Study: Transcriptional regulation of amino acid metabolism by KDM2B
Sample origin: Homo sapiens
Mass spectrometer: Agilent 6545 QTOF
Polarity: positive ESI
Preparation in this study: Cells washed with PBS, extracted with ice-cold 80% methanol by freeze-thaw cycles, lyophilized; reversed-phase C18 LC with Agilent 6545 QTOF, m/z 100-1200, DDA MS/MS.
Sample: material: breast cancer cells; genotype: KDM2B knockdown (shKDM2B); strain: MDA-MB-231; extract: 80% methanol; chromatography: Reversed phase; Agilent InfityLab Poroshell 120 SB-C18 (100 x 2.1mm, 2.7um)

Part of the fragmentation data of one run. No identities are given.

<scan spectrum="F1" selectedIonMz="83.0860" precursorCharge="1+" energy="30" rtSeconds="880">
<MZ>53.0394 55.0552 56.0503</MZ>
<i>5.2 100.0 15.1</i>
</scan>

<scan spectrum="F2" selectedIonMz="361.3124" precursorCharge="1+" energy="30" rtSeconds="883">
<MZ>77.0064 95.0169 109.0323 111.0112 125.0264 133.0676 147.0839 161.0988 329.2863 361.3135</MZ>
<i>4.6 16.3 100.0 8.0 18.3 16.1 13.0 5.2 8.9 5.8</i>
</scan>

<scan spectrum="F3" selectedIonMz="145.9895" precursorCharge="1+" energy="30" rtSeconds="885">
<MZ>58.3875 65.3696 70.2279 84.9605 118.9671</MZ>
<i>22.7 19.6 100.0 24.9 23.4</i>
</scan>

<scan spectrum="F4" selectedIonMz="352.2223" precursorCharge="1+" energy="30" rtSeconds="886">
<MZ>62.9903 101.0423 219.1749 247.1677 248.1733 255.1084</MZ>
<i>3.7 3.8 17.6 100.0 9.6 3.7</i>
</scan>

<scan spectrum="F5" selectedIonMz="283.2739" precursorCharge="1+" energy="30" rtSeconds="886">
<MZ>57.0710 69.0708 71.0864 73.0403 81.0708 83.0864 95.0863 97.1017 109.1015 121.1010</MZ>
<i>48.0 36.6 52.3 100.0 39.0 58.8 40.5 38.6 36.2 27.4</i>
</scan>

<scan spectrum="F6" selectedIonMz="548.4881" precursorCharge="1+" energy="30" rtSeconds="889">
<MZ>57.0709 199.0448 361.2615 363.2765 364.2764 377.2898 379.2661 419.3404 420.3438 435.3272</MZ>
<i>6.2 11.8 7.2 100.0 12.0 11.0 10.5 53.4 7.3 6.7</i>
</scan>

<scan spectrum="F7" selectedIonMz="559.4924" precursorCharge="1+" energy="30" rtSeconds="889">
<MZ>156.9993 181.0704 197.0651 237.1346 375.2740 377.2898 378.2932 433.3576 434.3520 489.4197</MZ>
<i>22.8 10.1 8.1 8.3 6.4 100.0 15.1 79.3 12.4 11.2</i>
</scan>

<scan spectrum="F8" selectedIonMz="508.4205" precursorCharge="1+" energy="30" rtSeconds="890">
<MZ>57.0709 71.0863 75.0271 85.1018 93.0376 117.0738 174.9734 301.2904 357.3543 409.1067</MZ>
<i>62.0 84.5 65.7 58.6 78.6 72.9 49.9 87.7 100.0 65.0</i>
</scan>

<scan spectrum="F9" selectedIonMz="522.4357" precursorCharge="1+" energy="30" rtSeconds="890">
<MZ>71.0011 154.9834 156.9991 171.0136 172.9925 211.0466 213.0611 229.0555 409.2794 410.2865</MZ>
<i>11.6 11.8 100.0 10.6 75.3 9.6 84.3 23.4 75.1 11.5</i>
</scan>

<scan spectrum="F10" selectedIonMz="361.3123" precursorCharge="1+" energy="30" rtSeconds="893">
<MZ>91.0213 95.0169 109.0323 111.0111 125.0263 133.0677 147.0840 161.0990 329.2857 361.3148</MZ>
<i>4.4 16.1 100.0 9.1 20.3 14.8 13.1 5.0 9.0 7.0</i>
</scan>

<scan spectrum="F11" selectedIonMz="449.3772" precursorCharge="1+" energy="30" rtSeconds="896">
<MZ>57.0709 71.0863 85.1018 97.0655 98.9846 109.0323 331.1014 390.0750 432.4088 449.3754</MZ>
<i>38.9 30.7 36.0 21.1 34.4 19.3 21.5 18.7 23.2 100.0</i>
</scan>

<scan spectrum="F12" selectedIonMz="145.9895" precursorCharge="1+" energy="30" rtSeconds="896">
<MZ>65.0002 69.0141 79.0270 118.9671</MZ>
<i>80.3 59.9 60.4 100.0</i>
</scan>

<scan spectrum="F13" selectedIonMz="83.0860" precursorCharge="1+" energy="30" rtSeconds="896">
<MZ>50.9574 55.0552 56.0503</MZ>
<i>3.2 100.0 12.3</i>
</scan>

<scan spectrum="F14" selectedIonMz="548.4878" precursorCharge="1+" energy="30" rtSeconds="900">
<MZ>199.0450 361.2615 363.2765 364.2770 377.2901 379.2685 419.3406 420.3356 435.3274 475.4029</MZ>
<i>12.8 6.8 100.0 12.7 10.6 12.6 54.1 8.8 6.3 6.2</i>
</scan>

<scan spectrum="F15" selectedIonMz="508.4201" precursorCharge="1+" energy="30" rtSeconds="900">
<MZ>57.0709 71.0863 85.1018 117.0738 135.0834 174.9734 283.2817 301.2904 315.3074 357.3543</MZ>
<i>100.0 77.8 70.9 63.0 48.2 75.8 50.9 69.5 45.8 49.6</i>
</scan>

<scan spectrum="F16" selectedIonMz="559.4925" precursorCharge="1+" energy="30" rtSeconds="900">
<MZ>156.9978 181.0706 197.0653 237.1347 377.2894 378.2922 391.3063 433.3567 434.3513 489.4189</MZ>
<i>22.0 10.0 7.3 7.5 100.0 14.3 8.1 80.8 13.4 11.3</i>
</scan>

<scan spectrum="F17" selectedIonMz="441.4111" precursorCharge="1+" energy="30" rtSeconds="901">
<MZ>62.9908 77.0063 78.9856 81.0008 95.0167 96.9955 101.0418 109.0321 111.0109 175.1155</MZ>
<i>100.0 66.2 18.5 25.0 65.9 21.1 31.6 44.5 49.7 34.4</i>
</scan>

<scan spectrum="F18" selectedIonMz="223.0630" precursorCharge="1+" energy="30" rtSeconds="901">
<MZ>57.0710 107.0492 121.0646 149.0233 163.1112 177.0550 178.1229 207.0332 209.0106 223.0633</MZ>
<i>15.5 100.0 4.7 22.0 6.1 5.5 6.3 15.4 6.2 52.2</i>
</scan>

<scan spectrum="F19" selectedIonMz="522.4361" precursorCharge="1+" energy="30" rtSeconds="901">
<MZ>138.9885 154.9834 156.9993 171.0136 172.9926 187.0086 213.0615 229.0553 409.2793 490.4058</MZ>
<i>8.4 8.5 100.0 10.5 65.3 8.5 82.0 18.8 65.0 9.2</i>
</scan>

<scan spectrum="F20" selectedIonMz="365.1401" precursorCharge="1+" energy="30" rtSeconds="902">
<MZ>275.0716 291.1051 319.0631 321.1162 333.1161 335.0914 336.0940 351.1261 352.1266 365.1422</MZ>
<i>3.8 15.1 6.9 4.1 3.7 38.3 3.9 100.0 11.0 8.9</i>
</scan>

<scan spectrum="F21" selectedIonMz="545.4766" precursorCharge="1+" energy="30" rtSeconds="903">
<MZ>156.9991 181.0704 197.0676 237.1340 377.2894 378.2923 391.3048 433.3568 434.3601 489.4177</MZ>
<i>21.5 11.5 8.4 8.9 100.0 12.2 8.4 70.4 11.9 10.3</i>
</scan>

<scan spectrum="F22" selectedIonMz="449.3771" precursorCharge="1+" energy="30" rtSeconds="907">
<MZ>57.0705 71.0863 85.1018 98.9846 106.0654 149.0233 156.9994 385.3470 432.4003 449.3786</MZ>
<i>32.5 35.9 22.2 15.8 13.6 17.3 37.3 12.5 21.0 100.0</i>
</scan>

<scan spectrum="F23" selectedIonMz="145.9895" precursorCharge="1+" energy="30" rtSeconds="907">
<MZ>53.4188 71.0403 72.9385 73.6797 96.4067 109.2551 132.4149</MZ>
<i>32.0 100.0 33.6 32.2 33.9 41.9 40.6</i>
</scan>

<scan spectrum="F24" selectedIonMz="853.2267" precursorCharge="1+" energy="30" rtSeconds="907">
<MZ>121.0289 333.0755 409.1070 410.1131 427.1197 428.1178</MZ>
<i>21.3 10.4 24.9 4.7 100.0 12.5</i>
</scan>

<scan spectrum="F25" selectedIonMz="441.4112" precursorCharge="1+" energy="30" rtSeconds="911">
<MZ>62.9908 77.0063 78.9856 81.0008 95.0167 96.9956 101.0419 109.0321 111.0110 175.1157</MZ>
<i>100.0 64.5 16.8 20.2 57.8 18.0 34.9 42.1 45.8 31.4</i>
</scan>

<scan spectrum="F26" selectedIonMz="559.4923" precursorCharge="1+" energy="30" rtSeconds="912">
<MZ>156.9977 181.0705 197.0650 237.1342 377.2894 378.2921 391.3044 433.3566 434.3596 489.4180</MZ>
<i>20.3 10.8 7.2 7.4 100.0 13.9 8.0 75.3 11.5 12.7</i>
</scan>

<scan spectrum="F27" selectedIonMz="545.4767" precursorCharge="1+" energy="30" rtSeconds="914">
<MZ>156.9991 181.0702 363.2770 375.2746 377.2895 378.2926 391.3061 433.3573 434.3517 489.4190</MZ>
<i>22.2 9.9 9.3 8.2 100.0 13.6 7.9 75.4 11.6 10.9</i>
</scan>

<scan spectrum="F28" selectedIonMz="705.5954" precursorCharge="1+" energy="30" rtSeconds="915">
<MZ>163.1112 219.1749 220.1785 223.1458 279.2069</MZ>
<i>5.8 100.0 6.9 3.5 6.0</i>
</scan>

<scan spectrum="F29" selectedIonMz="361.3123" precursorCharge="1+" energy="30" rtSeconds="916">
<MZ>91.0215 95.0169 109.0323 111.0111 125.0263 133.0676 147.0838 161.0986 329.2857 361.3142</MZ>
<i>4.2 15.4 100.0 8.1 18.4 13.6 13.6 4.2 10.0 7.2</i>
</scan>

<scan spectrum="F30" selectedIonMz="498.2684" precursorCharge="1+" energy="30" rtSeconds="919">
<MZ>57.0709 83.0496 107.0501 149.0593 175.0613 203.0543 205.1230 295.1165 323.1118 324.1168</MZ>
<i>11.6 4.4 89.4 48.5 5.8 100.0 4.5 4.7 81.8 7.5</i>
</scan>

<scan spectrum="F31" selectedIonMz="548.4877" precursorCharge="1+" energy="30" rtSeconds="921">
<MZ>199.0452 361.2607 363.2766 364.2773 377.2907 379.2672 419.3404 420.3356 435.3282 475.4035</MZ>
<i>10.5 6.3 100.0 12.5 9.2 11.2 56.4 8.6 7.1 7.1</i>
</scan>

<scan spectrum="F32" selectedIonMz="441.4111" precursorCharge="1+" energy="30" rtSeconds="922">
<MZ>62.9908 77.0063 78.9856 81.0008 95.0167 96.9956 101.0419 109.0321 111.0109 175.1156</MZ>
<i>100.0 65.1 16.3 16.3 48.5 13.4 32.5 40.8 40.4 31.6</i>
</scan>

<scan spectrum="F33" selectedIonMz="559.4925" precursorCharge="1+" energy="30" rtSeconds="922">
<MZ>156.9993 181.0705 197.0648 237.1346 377.2895 378.2922 391.3060 433.3568 434.3511 489.4184</MZ>
<i>21.5 10.0 7.1 8.9 100.0 12.8 7.7 77.7 10.9 12.4</i>
</scan>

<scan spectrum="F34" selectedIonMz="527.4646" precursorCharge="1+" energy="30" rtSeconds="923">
<MZ>138.9885 141.0037 156.9991 181.0703 190.9831 197.0649 377.2895 378.2924 409.1072 433.3570</MZ>
<i>15.5 13.7 55.1 15.1 12.1 10.4 100.0 14.3 14.1 30.0</i>
</scan>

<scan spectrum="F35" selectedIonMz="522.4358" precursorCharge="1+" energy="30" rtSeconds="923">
<MZ>138.9885 154.9832 156.9992 171.0133 172.9926 213.0614 229.0554 409.2801 410.2792 490.4058</MZ>
<i>7.0 7.5 100.0 11.6 63.1 79.3 21.4 56.1 8.3 7.7</i>
</scan>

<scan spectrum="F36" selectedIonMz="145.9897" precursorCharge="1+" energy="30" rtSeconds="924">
<MZ>50.3596 51.4285 57.0959 69.7674 97.7346 104.1845 109.0323 118.9683</MZ>
<i>13.0 12.5 14.9 100.0 24.2 13.8 14.0 27.6</i>
</scan>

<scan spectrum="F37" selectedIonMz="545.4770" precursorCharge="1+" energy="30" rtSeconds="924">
<MZ>156.9976 181.0706 197.0652 363.2764 377.2894 378.2921 391.3056 433.3567 434.3595 489.4185</MZ>
<i>21.5 10.0 9.4 9.8 100.0 13.4 8.1 72.5 12.4 9.9</i>
</scan>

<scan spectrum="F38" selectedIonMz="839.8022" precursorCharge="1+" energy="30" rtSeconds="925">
<MZ>62.9904 77.0064 81.0009 95.0169 96.9958 101.0420 175.1141 301.2903 357.3543 371.3337</MZ>
<i>100.0 50.9 27.4 64.2 78.1 30.5 90.9 48.3 43.1 91.6</i>
</scan>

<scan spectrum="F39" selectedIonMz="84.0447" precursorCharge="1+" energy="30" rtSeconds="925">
<MZ>53.9200 55.0552 56.0503 71.9525 84.0448</MZ>
<i>2.2 43.8 22.3 4.6 100.0</i>
</scan>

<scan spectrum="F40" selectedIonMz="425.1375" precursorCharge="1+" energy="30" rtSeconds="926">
<MZ>96.9957 121.0291 122.0315 331.0953 332.0977 355.2621 425.1416</MZ>
<i>3.5 100.0 3.6 40.2 4.9 6.8 71.2</i>
</scan>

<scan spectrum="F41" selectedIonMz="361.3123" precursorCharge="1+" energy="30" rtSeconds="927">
<MZ>95.0168 109.0323 111.0110 125.0263 133.0675 147.0839 161.0985 163.0775 329.2859 361.3135</MZ>
<i>16.0 100.0 9.4 20.4 14.4 13.8 4.8 5.0 9.8 7.2</i>
</scan>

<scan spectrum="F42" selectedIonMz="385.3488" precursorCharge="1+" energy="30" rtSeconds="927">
<MZ>62.9907 77.0062 81.0007 95.0167 96.9955 101.0418 111.0109 133.0674 147.0836 371.3345</MZ>
<i>76.6 46.2 27.1 100.0 24.9 29.5 44.6 31.3 24.6 39.2</i>
</scan>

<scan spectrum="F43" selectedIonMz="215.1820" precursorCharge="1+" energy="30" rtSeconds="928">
<MZ>57.0709 61.0112 75.0271 79.0216 93.0376 95.0862 103.0579 141.0008 158.0267 177.1312</MZ>
<i>100.0 31.0 10.6 13.2 10.9 9.3 9.2 24.0 13.2 22.3</i>
</scan>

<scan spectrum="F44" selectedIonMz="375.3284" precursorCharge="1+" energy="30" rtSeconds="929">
<MZ>91.0213 95.0170 109.0323 125.0263 133.0677 147.0838 255.2320 329.1787 329.2859 361.3143</MZ>
<i>4.3 6.3 100.0 20.3 9.1 9.7 4.5 5.7 6.5 6.1</i>
</scan>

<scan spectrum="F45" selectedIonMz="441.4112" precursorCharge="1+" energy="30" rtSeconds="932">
<MZ>62.9908 77.0063 78.9856 81.0008 91.0213 95.0167 101.0419 109.0321 111.0110 175.1157</MZ>
<i>100.0 70.4 19.2 15.6 14.0 45.1 36.3 40.7 34.2 29.2</i>
</scan>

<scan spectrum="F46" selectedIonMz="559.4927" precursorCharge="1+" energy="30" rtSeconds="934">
<MZ>156.9976 181.0706 197.0651 237.1344 377.2893 378.2919 391.3061 433.3566 434.3595 489.4184</MZ>
<i>21.4 11.1 7.7 8.5 100.0 15.5 7.8 83.0 14.0 13.0</i>
</scan>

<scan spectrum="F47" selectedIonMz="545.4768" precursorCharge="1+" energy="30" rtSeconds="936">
<MZ>156.9977 181.0707 197.0652 363.2759 377.2894 378.2924 391.3059 433.3568 434.3595 489.4183</MZ>
<i>22.4 10.4 7.3 10.2 100.0 13.8 8.2 74.9 12.3 12.1</i>
</scan>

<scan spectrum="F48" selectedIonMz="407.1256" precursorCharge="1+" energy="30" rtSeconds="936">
<MZ>188.9591 219.1749 220.1784 316.1004 318.1147 319.1006 334.1102 336.1238 337.1133 361.1197</MZ>
<i>6.7 100.0 10.7 27.2 9.7 45.4 14.8 56.1 13.0 15.8</i>
</scan>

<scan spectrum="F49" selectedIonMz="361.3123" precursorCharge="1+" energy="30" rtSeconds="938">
<MZ>91.0214 95.0168 109.0322 111.0110 125.0262 133.0675 147.0838 161.0985 329.2859 361.3142</MZ>
<i>4.4 16.3 100.0 9.6 19.8 14.1 13.0 4.1 9.3 7.7</i>
</scan>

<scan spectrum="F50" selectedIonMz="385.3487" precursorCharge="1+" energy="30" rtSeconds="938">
<MZ>62.9907 77.0063 95.0167 96.9955 101.0418 109.0321 111.0109 133.0674 147.0837 371.3344</MZ>
<i>93.9 58.3 100.0 23.9 32.0 24.5 46.9 34.7 27.3 41.4</i>
</scan>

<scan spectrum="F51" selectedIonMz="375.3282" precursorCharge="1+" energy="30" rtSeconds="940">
<MZ>91.0215 95.0169 109.0323 125.0263 133.0679 147.0839 161.0987 329.2857 361.3143</MZ>
<i>3.5 4.9 100.0 19.5 10.7 8.9 3.9 8.3 7.0</i>
</scan>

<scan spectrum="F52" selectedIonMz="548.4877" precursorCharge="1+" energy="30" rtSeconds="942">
<MZ>199.0448 361.2597 363.2765 364.2765 377.2908 379.2675 419.3405 420.3371 435.3281 475.4038</MZ>
<i>8.9 7.1 100.0 14.0 7.6 11.9 52.2 8.0 6.7 6.7</i>
</scan>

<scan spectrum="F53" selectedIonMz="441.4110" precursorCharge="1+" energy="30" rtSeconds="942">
<MZ>62.9908 77.0063 78.9857 81.0008 91.0213 95.0167 101.0419 109.0321 111.0109 175.1156</MZ>
<i>100.0 73.1 17.3 15.4 15.2 46.7 35.8 37.4 40.0 31.8</i>
</scan>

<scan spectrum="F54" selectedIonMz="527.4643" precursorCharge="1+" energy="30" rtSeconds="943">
<MZ>138.9884 141.0040 156.9993 172.9927 181.0704 197.0651 375.2741 377.2895 378.2921 433.3568</MZ>
<i>15.0 11.6 58.9 10.3 14.3 10.1 10.2 100.0 14.0 28.9</i>
</scan>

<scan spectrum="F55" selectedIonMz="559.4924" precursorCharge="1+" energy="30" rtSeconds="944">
<MZ>156.9993 181.0704 197.0648 237.1344 377.2892 378.2919 391.3056 433.3565 434.3594 489.4181</MZ>
<i>22.6 10.6 8.8 8.7 100.0 13.7 8.2 80.3 12.8 12.1</i>
</scan>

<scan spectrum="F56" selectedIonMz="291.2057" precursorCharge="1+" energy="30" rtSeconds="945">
<MZ>219.1749 220.1784</MZ>
<i>100.0 7.9</i>
</scan>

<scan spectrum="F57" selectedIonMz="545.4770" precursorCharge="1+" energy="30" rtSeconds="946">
<MZ>156.9977 181.0708 197.0652 363.2763 375.2737 377.2895 378.2925 433.3568 434.3508 489.4181</MZ>
<i>22.4 9.3 8.2 9.3 7.8 100.0 13.9 73.9 11.2 9.8</i>
</scan>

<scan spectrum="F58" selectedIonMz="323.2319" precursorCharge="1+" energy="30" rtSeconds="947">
<MZ>219.1750 220.1785</MZ>
<i>100.0 9.4</i>
</scan>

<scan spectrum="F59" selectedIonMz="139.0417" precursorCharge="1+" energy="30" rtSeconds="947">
<MZ>54.9476 70.9427 72.9586 95.0160 96.0049 97.0482 109.0312 111.9691 116.9729 125.0264</MZ>
<i>23.8 19.2 19.6 21.0 18.1 16.8 32.6 37.5 32.2 100.0</i>
</scan>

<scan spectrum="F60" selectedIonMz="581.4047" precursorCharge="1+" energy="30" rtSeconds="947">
<MZ>219.1749 220.1784</MZ>
<i>100.0 6.7</i>
</scan>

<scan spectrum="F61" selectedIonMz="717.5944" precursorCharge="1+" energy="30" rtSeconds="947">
<MZ>219.1749 220.1783</MZ>
<i>100.0 8.3</i>
</scan>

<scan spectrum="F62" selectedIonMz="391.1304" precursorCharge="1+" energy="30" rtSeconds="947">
<MZ>100.1121 149.0233 275.1100 319.1007 320.1032 337.1076 338.1133 351.1262</MZ>
<i>3.4 11.0 9.5 100.0 10.2 34.0 3.9 12.2</i>
</scan>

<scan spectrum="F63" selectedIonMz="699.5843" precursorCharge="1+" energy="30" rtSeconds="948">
<MZ>62.9906 77.0060 81.0012 95.0163 96.9960 101.0423 175.1141 219.1750 371.3345 699.5850</MZ>
<i>67.8 34.1 26.2 51.2 23.1 22.4 54.3 100.0 40.8 61.4</i>
</scan>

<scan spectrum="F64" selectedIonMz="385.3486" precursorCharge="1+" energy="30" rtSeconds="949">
<MZ>62.9908 77.0063 81.0008 95.0168 101.0419 109.0322 111.0110 133.0675 147.0838 371.3351</MZ>
<i>100.0 67.9 23.8 97.7 37.7 23.7 48.9 34.6 28.9 45.9</i>
</scan>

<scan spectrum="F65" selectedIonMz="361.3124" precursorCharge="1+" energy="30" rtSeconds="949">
<MZ>95.0168 109.0323 111.0110 125.0263 133.0675 147.0839 161.0986 163.0793 329.2863 361.3143</MZ>
<i>16.0 100.0 8.0 19.1 15.0 13.3 4.3 4.2 9.1 7.0</i>
</scan>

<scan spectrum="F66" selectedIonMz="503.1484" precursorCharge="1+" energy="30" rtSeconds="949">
<MZ>121.0290 155.0200 156.9991 171.0141 377.2895 407.2997 409.1063 410.1140 433.3560 503.1533</MZ>
<i>100.0 3.3 8.7 5.5 19.0 4.6 45.2 5.1 5.6 63.6</i>
</scan>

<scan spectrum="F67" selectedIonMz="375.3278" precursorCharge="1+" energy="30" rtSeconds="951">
<MZ>91.0214 95.0168 109.0323 125.0263 133.0676 147.0839 161.0985 329.2856 361.3142</MZ>
<i>3.8 5.3 100.0 18.7 8.9 8.7 3.7 8.1 6.9</i>
</scan>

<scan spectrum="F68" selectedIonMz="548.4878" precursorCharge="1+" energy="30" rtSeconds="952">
<MZ>199.0452 361.2612 363.2764 364.2766 377.2907 379.2664 417.3187 419.3401 420.3362 475.4015</MZ>
<i>8.7 7.8 100.0 12.2 6.9 10.9 6.3 54.4 7.9 6.2</i>
</scan>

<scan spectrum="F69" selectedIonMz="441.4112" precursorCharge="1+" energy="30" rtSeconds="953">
<MZ>62.9908 77.0063 78.9850 81.0008 91.0214 95.0167 101.0419 109.0321 111.0110 175.1157</MZ>
<i>100.0 72.3 19.5 13.2 14.1 41.9 38.7 35.5 41.7 32.3</i>
</scan>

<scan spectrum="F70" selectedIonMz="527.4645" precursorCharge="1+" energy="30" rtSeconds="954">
<MZ>138.9884 141.0039 156.9992 181.0704 190.9830 197.0673 375.2738 377.2895 378.2925 433.3573</MZ>
<i>14.8 12.4 58.8 16.2 9.8 10.9 9.9 100.0 12.7 32.7</i>
</scan>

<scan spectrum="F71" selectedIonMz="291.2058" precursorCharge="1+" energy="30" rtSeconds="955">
<MZ>219.1750 220.1785</MZ>
<i>100.0 6.8</i>
</scan>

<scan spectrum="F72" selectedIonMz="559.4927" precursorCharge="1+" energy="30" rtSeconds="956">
<MZ>156.9992 181.0704 197.0649 237.1344 377.2893 378.2920 391.3054 433.3566 434.3593 489.4181</MZ>
<i>21.7 10.5 7.7 8.4 100.0 12.6 7.8 78.3 12.3 12.3</i>
</scan>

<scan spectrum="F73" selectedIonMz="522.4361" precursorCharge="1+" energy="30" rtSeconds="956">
<MZ>138.9881 154.9833 156.9992 171.0132 172.9926 195.0496 213.0615 229.0557 409.2794 410.2873</MZ>
<i>9.5 9.4 100.0 9.4 73.0 9.1 83.4 24.2 67.8 10.5</i>
</scan>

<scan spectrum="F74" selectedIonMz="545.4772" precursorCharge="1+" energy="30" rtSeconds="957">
<MZ>156.9975 181.0707 197.0650 363.2762 377.2894 378.2921 391.3056 433.3567 434.3595 489.4182</MZ>
<i>21.6 10.9 7.9 10.6 100.0 12.2 8.4 71.0 10.6 11.5</i>
</scan>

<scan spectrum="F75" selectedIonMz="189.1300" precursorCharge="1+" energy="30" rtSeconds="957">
<MZ>62.9903 77.0063 81.0009 95.0168 100.1131 109.0322 124.9264 142.9371 151.0785 175.1158</MZ>
<i>55.0 37.1 23.7 100.0 21.1 37.8 25.3 21.5 28.5 99.8</i>
</scan>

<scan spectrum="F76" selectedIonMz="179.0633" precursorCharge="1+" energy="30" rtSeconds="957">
<MZ>88.0222 104.9635 109.0323 116.9525 117.9598 118.9673 119.9752 132.9586 165.0948 179.0630</MZ>
<i>3.4 2.9 42.5 6.6 3.8 4.0 5.5 6.0 10.4 100.0</i>
</scan>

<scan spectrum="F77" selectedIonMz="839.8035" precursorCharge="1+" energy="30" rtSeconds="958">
<MZ>62.9908 77.0062 78.9857 81.0009 95.0168 96.9954 101.0420 175.1158 357.3543 371.3342</MZ>
<i>100.0 42.0 32.6 33.8 79.9 76.7 21.9 92.5 28.1 93.4</i>
</scan>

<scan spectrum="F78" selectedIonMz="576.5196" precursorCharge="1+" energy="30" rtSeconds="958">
<MZ>57.0705 109.1015 158.9636 227.0210 239.0056 270.9727 399.1977 433.3570 455.2621 548.3560</MZ>
<i>68.8 56.6 58.4 60.4 68.5 71.6 95.7 90.5 69.6 100.0</i>
</scan>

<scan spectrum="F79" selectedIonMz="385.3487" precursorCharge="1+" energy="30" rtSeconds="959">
<MZ>62.9908 77.0063 95.0168 101.0419 109.0321 111.0110 119.0531 133.0675 147.0838 371.3349</MZ>
<i>100.0 72.8 88.5 40.0 21.4 42.2 20.2 36.0 26.1 44.0</i>
</scan>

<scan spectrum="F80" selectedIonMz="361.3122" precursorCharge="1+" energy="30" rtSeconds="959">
<MZ>95.0168 109.0323 111.0111 119.0852 125.0263 133.0676 147.0839 161.0986 329.2862 361.3142</MZ>
<i>15.9 100.0 9.0 10.1 20.4 14.4 13.2 4.7 9.7 6.5</i>
</scan>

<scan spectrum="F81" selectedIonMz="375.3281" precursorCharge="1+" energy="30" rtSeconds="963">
<MZ>91.0214 95.0168 109.0323 125.0263 133.0676 147.0838 161.0986 329.2857 361.3140</MZ>
<i>4.0 5.3 100.0 18.5 9.0 8.8 3.2 6.3 6.8</i>
</scan>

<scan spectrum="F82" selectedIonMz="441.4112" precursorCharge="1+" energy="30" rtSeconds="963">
<MZ>62.9908 77.0063 78.9856 91.0213 93.0009 95.0167 101.0419 109.0321 111.0110 175.1156</MZ>
<i>100.0 71.8 17.0 16.1 13.6 41.8 38.7 37.7 36.8 31.6</i>
</scan>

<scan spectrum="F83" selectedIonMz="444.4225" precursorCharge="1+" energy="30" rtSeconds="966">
<MZ>62.9904 77.0058 78.9851 95.0161 96.9957 101.0420 117.0367 157.1037 175.1139 371.3352</MZ>
<i>100.0 55.8 34.1 18.5 20.2 28.6 12.3 10.3 44.9 42.3</i>
</scan>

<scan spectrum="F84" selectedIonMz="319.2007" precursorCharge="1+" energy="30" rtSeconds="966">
<MZ>219.1749 220.1783</MZ>
<i>100.0 7.9</i>
</scan>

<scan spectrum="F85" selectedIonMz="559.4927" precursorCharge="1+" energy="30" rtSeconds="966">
<MZ>156.9992 181.0704 197.0674 237.1342 377.2892 378.2918 391.3051 433.3564 434.3592 489.4181</MZ>
<i>20.6 10.9 8.3 8.3 100.0 14.6 7.6 80.2 12.6 12.4</i>
</scan>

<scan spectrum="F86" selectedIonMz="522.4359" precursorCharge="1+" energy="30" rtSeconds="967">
<MZ>138.9881 154.9833 156.9993 171.0139 172.9927 187.0084 213.0616 229.0555 409.2799 490.4097</MZ>
<i>10.3 13.7 100.0 8.6 67.9 8.2 80.9 19.1 66.4 8.5</i>
</scan>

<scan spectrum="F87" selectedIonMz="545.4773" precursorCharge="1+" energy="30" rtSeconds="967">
<MZ>156.9976 181.0705 197.0652 363.2760 375.2733 377.2892 378.2919 433.3564 434.3591 489.4180</MZ>
<i>21.5 10.1 8.3 10.6 7.8 100.0 12.5 72.9 11.8 11.4</i>
</scan>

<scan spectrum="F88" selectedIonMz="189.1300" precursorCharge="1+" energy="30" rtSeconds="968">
<MZ>62.9903 77.0064 81.0009 95.0168 100.1122 109.0323 124.9264 137.0627 151.0784 175.1159</MZ>
<i>53.5 41.5 17.9 91.9 15.2 40.5 18.8 23.2 33.3 100.0</i>
</scan>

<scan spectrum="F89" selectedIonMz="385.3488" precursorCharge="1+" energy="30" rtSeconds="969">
<MZ>62.9908 77.0063 95.0167 101.0418 109.0321 111.0109 119.0531 133.0674 147.0837 371.3346</MZ>
<i>100.0 72.4 75.8 37.4 18.3 40.0 18.9 30.9 26.8 40.9</i>
</scan>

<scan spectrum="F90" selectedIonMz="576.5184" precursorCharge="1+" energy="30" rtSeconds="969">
<MZ>57.0709 71.0863 213.0056 227.0210 280.9225 391.3055 463.3656 530.3373 533.6891 566.3489</MZ>
<i>96.2 61.3 78.6 80.4 63.0 58.9 55.0 100.0 55.3 60.0</i>
</scan>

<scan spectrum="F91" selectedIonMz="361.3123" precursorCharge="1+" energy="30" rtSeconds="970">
<MZ>95.0168 109.0323 111.0110 119.0864 125.0263 133.0676 147.0838 240.2683 329.2859 361.3143</MZ>
<i>14.3 100.0 8.4 41.6 19.0 15.2 13.8 7.9 9.6 7.2</i>
</scan>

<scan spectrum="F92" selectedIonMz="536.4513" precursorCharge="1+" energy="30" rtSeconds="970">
<MZ>121.0290 154.9888 168.9975 171.0137 187.0086 227.0760 243.0731 423.2953 443.0678 518.4733</MZ>
<i>48.2 15.7 10.4 100.0 47.4 78.4 20.3 77.1 20.3 32.1</i>
</scan>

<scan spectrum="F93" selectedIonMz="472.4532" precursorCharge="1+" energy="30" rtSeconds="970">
<MZ>55.0552 57.0709 62.0610 62.9903 77.0064 163.0596 265.8718 318.7875 454.4432 472.4561</MZ>
<i>14.1 29.4 100.0 22.6 11.7 13.4 11.7 11.9 17.0 24.1</i>
</scan>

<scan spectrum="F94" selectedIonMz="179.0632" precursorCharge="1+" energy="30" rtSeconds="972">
<MZ>104.9632 109.0322 116.9525 117.9597 118.9683 119.9751 123.0469 132.9586 165.0948 179.0630</MZ>
<i>2.5 56.0 4.7 3.2 3.1 4.8 4.1 5.6 13.5 100.0</i>
</scan>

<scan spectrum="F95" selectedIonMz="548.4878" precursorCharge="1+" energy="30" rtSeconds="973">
<MZ>199.0446 345.2657 361.2616 363.2765 364.2769 379.2683 417.3197 419.3405 420.3367 435.3297</MZ>
<i>8.8 7.3 7.9 100.0 13.0 11.9 6.5 53.8 8.8 6.1</i>
</scan>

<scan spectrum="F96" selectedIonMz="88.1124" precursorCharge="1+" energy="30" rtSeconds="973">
<MZ>55.0552 60.0819 70.0657 72.9989</MZ>
<i>3.2 8.0 100.0 8.2</i>
</scan>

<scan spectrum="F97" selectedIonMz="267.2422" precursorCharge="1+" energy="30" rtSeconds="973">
<MZ>69.0707 73.0402 81.0707 83.0863 95.0863 109.1015 123.1167 137.1329 224.2372 267.2422</MZ>
<i>14.2 18.5 19.2 14.2 27.0 22.0 17.6 23.1 47.2 100.0</i>
</scan>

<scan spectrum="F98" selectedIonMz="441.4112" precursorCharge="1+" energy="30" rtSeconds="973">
<MZ>62.9908 77.0063 78.9856 91.0213 93.0009 95.0167 101.0419 109.0321 111.0109 175.1156</MZ>
<i>100.0 75.0 17.4 15.8 13.4 37.9 38.0 33.7 33.0 29.2</i>
</scan>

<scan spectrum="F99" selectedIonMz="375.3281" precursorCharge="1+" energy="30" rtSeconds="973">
<MZ>91.0213 95.0167 109.0323 125.0264 133.0677 147.0840 161.0988 329.2883 361.3103</MZ>
<i>4.1 5.9 100.0 19.9 9.4 9.2 3.6 7.3 6.4</i>
</scan>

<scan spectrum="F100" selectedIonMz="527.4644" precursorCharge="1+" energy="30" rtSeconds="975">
<MZ>138.9884 141.0041 156.9993 181.0705 190.9830 197.0649 375.2739 377.2894 378.2922 433.3570</MZ>
<i>14.3 11.6 54.6 13.8 9.4 9.8 10.2 100.0 12.4 29.2</i>
</scan>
